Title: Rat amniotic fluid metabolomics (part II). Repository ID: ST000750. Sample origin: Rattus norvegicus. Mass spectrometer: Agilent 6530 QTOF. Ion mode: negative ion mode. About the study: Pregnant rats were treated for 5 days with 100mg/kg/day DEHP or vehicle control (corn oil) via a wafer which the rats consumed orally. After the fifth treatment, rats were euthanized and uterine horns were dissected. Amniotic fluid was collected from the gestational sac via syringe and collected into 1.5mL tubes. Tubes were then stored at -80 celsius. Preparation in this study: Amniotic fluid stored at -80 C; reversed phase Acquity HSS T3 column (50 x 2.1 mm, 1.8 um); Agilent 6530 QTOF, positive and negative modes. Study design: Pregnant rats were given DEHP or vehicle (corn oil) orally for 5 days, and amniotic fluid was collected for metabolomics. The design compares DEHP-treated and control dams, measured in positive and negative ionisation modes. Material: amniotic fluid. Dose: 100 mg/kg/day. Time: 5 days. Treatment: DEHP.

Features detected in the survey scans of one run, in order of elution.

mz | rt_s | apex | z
539.357 | 1346 | 4.7e3 | -
363.175 | 1346 | 4.3e3 | -
538.332 | 1346 | 3.5e3 | -
367.102 | 1346 | 2.9e3 | -
582.357 | 1346 | 2.8e3 | -
493.134 | 1346 | 2.5e3 | -
329.184 | 1346 | 2.4e3 | -
559.332 | 1346 | 2.4e3 | 1
307.202 | 1346 | 2.1e3 | -
547.308 | 1346 | 1.7e3 | -
414.138 | 1346 | 1.6e3 | -
443.116 | 1346 | 1.5e3 | -
455.409 | 1346 | 1.5e3 | -
487.119 | 1346 | 1.5e3 | -
675.337 | 1346 | 1.5e3 | -
353.078 | 1346 | 1.2e3 | -
349.119 | 1346 | 1.2e3 | -
373.133 | 1346 | 1.2e3 | -
323.191 | 1346 | 1.1e3 | -
625.319 | 1346 | 1.0e3 | -
669.319 | 1346 | 1.0e3 | -
325.132 | 1346 | 9.8e2 | -
365.104 | 1347 | 4.5e3 | -
607.345 | 1347 | 3.2e3 | -
400.159 | 1347 | 3.0e3 | -
524.335 | 1347 | 2.6e3 | -
355.074 | 1347 | 2.5e3 | -
348.101 | 1347 | 2.2e3 | -
337.206 | 1347 | 2.1e3 | -
561.122 | 1347 | 1.8e3 | -
555.106 | 1347 | 1.4e3 | -
381.137 | 1347 | 1.3e3 | -
342.151 | 1347 | 1.3e3 | -
423.276 | 1347 | 4.6e3 | 1
606.332 | 1347 | 3.2e3 | -
684.345 | 1347 | 2.4e3 | 1
608.336 | 1347 | 1.9e3 | -
504.274 | 1347 | 1.7e3 | -
427.254 | 1347 | 1.4e3 | -
605.479 | 1347 | 9.6e2 | -
389.256 | 1348 | 1.9e3 | -
628.238 | 1348 | 1.3e3 | -
391.462 | 1348 | 1.3e3 | -
466.297 | 1348 | 1.5e3 | -
102.944 | 1349 | 2.6e3 | -
198.930 | 1349 | 1.4e3 | -
544.317 | 1349 | 1.4e3 | -
431.179 | 1349 | 1.7e3 | 1
142.929 | 1349 | 1.5e3 | -
162.933 | 1349 | 9.7e2 | -
363.235 | 1350 | 1.4e3 | -
232.914 | 1350 | 1.2e3 | -
490.157 | 1350 | 1.0e3 | -
446.904 | 1350 | 9.5e2 | -
475.199 | 1350 | 9.5e2 | -
508.126 | 1350 | 9.4e2 | -
594.347 | 1350 | 1.8e3 | -
205.839 | 1350 | 1.4e3 | -
400.339 | 1350 | 9.4e2 | -
438.299 | 1351 | 2.5e3 | -
516.320 | 1351 | 2.5e3 | -
345.204 | 1351 | 1.3e3 | -
155.002 | 1351 | 9.4e2 | -
347.259 | 1351 | 4.1e3 | -
299.258 | 1351 | 2.2e3 | -
371.242 | 1351 | 1.5e3 | -
440.891 | 1351 | 1.5e3 | -
395.247 | 1351 | 1.4e3 | -
506.131 | 1351 | 1.3e3 | -
207.836 | 1351 | 1.1e3 | -
300.901 | 1351 | 1.0e3 | -
582.333 | 1351 | 9.9e2 | -
516.155 | 1352 | 2.3e3 | 1
504.153 | 1352 | 1.9e3 | -
378.918 | 1352 | 1.9e3 | -
504.307 | 1352 | 1.7e3 | -
440.886 | 1352 | 1.1e3 | -
555.337 | 1352 | 1.0e3 | -
310.930 | 1352 | 2.1e3 | -
232.916 | 1352 | 1.2e3 | -
430.268 | 1353 | 4.5e3 | -
316.947 | 1353 | 9.3e2 | -
297.242 | 1353 | 5.0e3 | 1
636.351 | 1353 | 2.7e3 | -
497.253 | 1353 | 2.7e3 | 1
488.159 | 1353 | 1.6e3 | -
528.312 | 1353 | 1.2e3 | -
698.325 | 1353 | 1.0e3 | -
558.332 | 1354 | 4.8e3 | 1
382.147 | 1354 | 2.4e3 | -
451.163 | 1354 | 2.2e3 | 1
353.142 | 1354 | 2.1e3 | -
372.117 | 1354 | 1.9e3 | -
403.152 | 1354 | 1.1e3 | -
426.170 | 1354 | 9.7e2 | -
726.456 | 1354 | 4.5e3 | 1
321.205 | 1354 | 4.4e3 | -
599.507 | 1354 | 3.0e3 | 1
383.175 | 1354 | 2.9e3 | -
694.430 | 1354 | 2.1e3 | 1
